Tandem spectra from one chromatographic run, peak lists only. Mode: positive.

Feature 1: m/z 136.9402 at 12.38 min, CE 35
[79.089, 23.33];[81.070, 100.00];[96.892, 21.84];[103.923, 26.61]

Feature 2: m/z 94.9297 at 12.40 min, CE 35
[54.880, 98.26];[54.969, 94.95];[69.721, 92.72];[71.984, 91.70];[74.316, 86.77];[79.387, 100.00]

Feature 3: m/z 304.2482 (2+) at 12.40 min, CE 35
[55.706, 4.89];[63.351, 4.73];[69.070, 62.94];[71.489, 5.01];[73.443, 5.10];[77.258, 5.10];[82.519, 4.49];[83.792, 5.09];[84.903, 4.37];[87.088, 5.33];[99.299, 4.71];[104.495, 4.43];[111.117, 100.00];[112.896, 14.12];[114.894, 9.32];[121.636, 4.53];[122.203, 5.78];[122.949, 4.80];[131.824, 5.08];[145.293, 4.68];[173.534, 16.53];[199.170, 22.39];[284.581, 6.14];[291.814, 5.48];[367.908, 4.93];[383.208, 4.93];[444.440, 5.91];[459.168, 4.79];[514.035, 4.68]

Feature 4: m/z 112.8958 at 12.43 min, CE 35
[50.820, 77.12];[53.372, 53.45];[54.880, 63.93];[78.240, 57.57];[90.815, 64.25];[102.659, 60.44];[112.896, 100.00]

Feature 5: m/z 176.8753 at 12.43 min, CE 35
[57.414, 12.06];[65.666, 12.38];[91.443, 11.77];[104.235, 10.02];[108.622, 11.18];[127.485, 11.63];[140.864, 12.98];[143.031, 11.60];[174.387, 11.06];[176.876, 100.00]

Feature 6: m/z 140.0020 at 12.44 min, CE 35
[63.948, 25.95];[69.034, 100.00];[78.896, 25.24];[108.106, 27.39];[118.834, 28.25]

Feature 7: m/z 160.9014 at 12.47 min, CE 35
[50.171, 36.89];[53.308, 42.46];[58.585, 37.99];[62.404, 47.14];[65.441, 45.31];[70.009, 39.55];[80.329, 39.97];[90.373, 39.31];[150.513, 41.41];[160.902, 100.00]

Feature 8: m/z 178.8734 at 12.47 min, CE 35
[74.944, 55.71];[88.022, 100.00];[109.032, 69.58];[149.977, 94.48];[149.991, 95.70];[149.998, 69.09]

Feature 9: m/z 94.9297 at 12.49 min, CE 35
[57.892, 100.00];[59.926, 93.26];[60.045, 91.83]

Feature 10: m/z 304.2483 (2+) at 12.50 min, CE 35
[50.368, 4.86];[53.979, 5.05];[55.054, 5.80];[59.963, 4.71];[61.234, 4.82];[69.070, 63.38];[71.149, 5.00];[82.685, 4.55];[102.298, 4.69];[102.431, 4.83];[111.117, 100.00];[112.896, 14.76];[114.893, 8.00];[134.479, 5.40];[159.952, 5.03];[173.534, 16.46];[192.673, 5.09];[197.310, 4.86];[199.170, 19.18];[280.712, 4.85];[442.232, 5.23];[465.853, 5.30];[469.193, 4.63];[508.939, 4.71];[532.359, 5.23];[605.846, 4.97]

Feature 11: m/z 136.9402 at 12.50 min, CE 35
[81.070, 100.00];[95.086, 52.69];[112.878, 33.96]

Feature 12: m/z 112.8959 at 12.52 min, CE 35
[50.962, 55.98];[51.989, 58.42];[109.890, 68.02];[112.896, 100.00]

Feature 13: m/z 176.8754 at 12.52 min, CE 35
[64.225, 16.46];[65.099, 14.34];[65.729, 15.41];[88.480, 14.34];[155.379, 14.42];[163.971, 15.71];[176.876, 100.00]

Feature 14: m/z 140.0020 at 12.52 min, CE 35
[69.034, 100.00];[71.967, 37.62];[87.091, 36.28]

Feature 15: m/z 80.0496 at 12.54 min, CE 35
[53.039, 7.83];[80.050, 100.00]

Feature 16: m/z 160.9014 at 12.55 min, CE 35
[68.039, 40.28];[98.938, 40.94];[110.076, 50.63];[160.902, 100.00]

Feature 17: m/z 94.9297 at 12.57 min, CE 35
[56.130, 100.00];[56.550, 71.65];[57.557, 74.19];[76.956, 72.97];[77.539, 77.63];[87.146, 74.91]

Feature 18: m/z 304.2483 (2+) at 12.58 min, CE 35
[55.055, 5.11];[62.623, 4.32];[64.802, 5.24];[69.070, 57.81];[74.620, 4.41];[75.045, 4.99];[77.340, 4.87];[80.392, 5.65];[92.761, 5.07];[99.808, 5.20];[111.117, 100.00];[112.896, 9.48];[114.894, 11.58];[119.508, 5.48];[120.330, 6.09];[157.464, 5.30];[173.535, 14.37];[199.170, 20.39];[199.593, 6.21];[223.519, 5.29];[275.657, 5.16];[451.183, 5.11]

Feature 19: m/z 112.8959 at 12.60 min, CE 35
[77.022, 63.41];[104.976, 61.71];[112.896, 100.00]

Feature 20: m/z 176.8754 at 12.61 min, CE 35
[71.104, 12.41];[104.084, 13.10];[110.114, 12.40];[176.876, 100.00]

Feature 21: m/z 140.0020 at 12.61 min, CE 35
[56.811, 38.72];[56.834, 36.18];[69.034, 100.00];[77.189, 38.01];[86.106, 31.86];[103.853, 43.82];[106.205, 37.60];[108.361, 35.84];[133.714, 37.01]

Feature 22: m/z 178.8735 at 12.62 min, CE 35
[88.022, 100.00];[103.930, 55.96];[174.098, 57.42];[178.874, 92.43]

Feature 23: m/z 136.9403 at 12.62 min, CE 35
[81.070, 100.00];[92.877, 24.89];[95.086, 62.94];[120.101, 29.59]

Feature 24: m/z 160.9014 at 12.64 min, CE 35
[56.042, 45.87];[57.860, 42.70];[62.446, 44.36];[71.680, 41.14];[78.080, 54.20];[82.154, 43.26];[96.594, 55.52];[114.647, 40.87];[142.409, 44.12];[160.902, 100.00]

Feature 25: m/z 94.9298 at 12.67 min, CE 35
[54.459, 85.10];[62.855, 72.66];[72.390, 71.33];[76.439, 100.00];[78.203, 77.54];[81.299, 73.52];[94.930, 88.69]

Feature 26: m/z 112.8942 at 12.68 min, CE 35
[53.719, 54.99];[56.291, 54.20];[62.590, 56.57];[72.055, 51.66];[83.278, 53.89];[86.731, 49.77];[86.734, 51.16];[91.593, 48.45];[112.896, 100.00]

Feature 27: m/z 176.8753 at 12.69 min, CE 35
[53.546, 15.58];[54.730, 16.67];[68.109, 16.94];[110.601, 17.03];[133.792, 17.58];[144.797, 18.07];[176.876, 100.00]

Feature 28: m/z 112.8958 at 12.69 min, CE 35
[50.234, 54.71];[112.896, 100.00]

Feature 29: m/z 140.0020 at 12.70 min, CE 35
[60.981, 29.37];[69.034, 100.00];[87.039, 30.96];[117.841, 30.27]

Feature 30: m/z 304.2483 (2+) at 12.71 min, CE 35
[51.416, 4.17];[51.563, 4.48];[61.812, 4.63];[69.070, 70.21];[72.646, 4.71];[111.117, 100.00];[112.896, 15.82];[114.893, 10.93];[117.910, 4.66];[126.795, 5.33];[140.316, 5.01];[160.777, 5.25];[199.170, 20.57];[254.740, 4.94];[268.177, 4.94];[297.608, 5.28];[507.065, 4.92]

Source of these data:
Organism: Vibrio cholerae
Acquired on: Thermo Fusion Orbitrap
Sample: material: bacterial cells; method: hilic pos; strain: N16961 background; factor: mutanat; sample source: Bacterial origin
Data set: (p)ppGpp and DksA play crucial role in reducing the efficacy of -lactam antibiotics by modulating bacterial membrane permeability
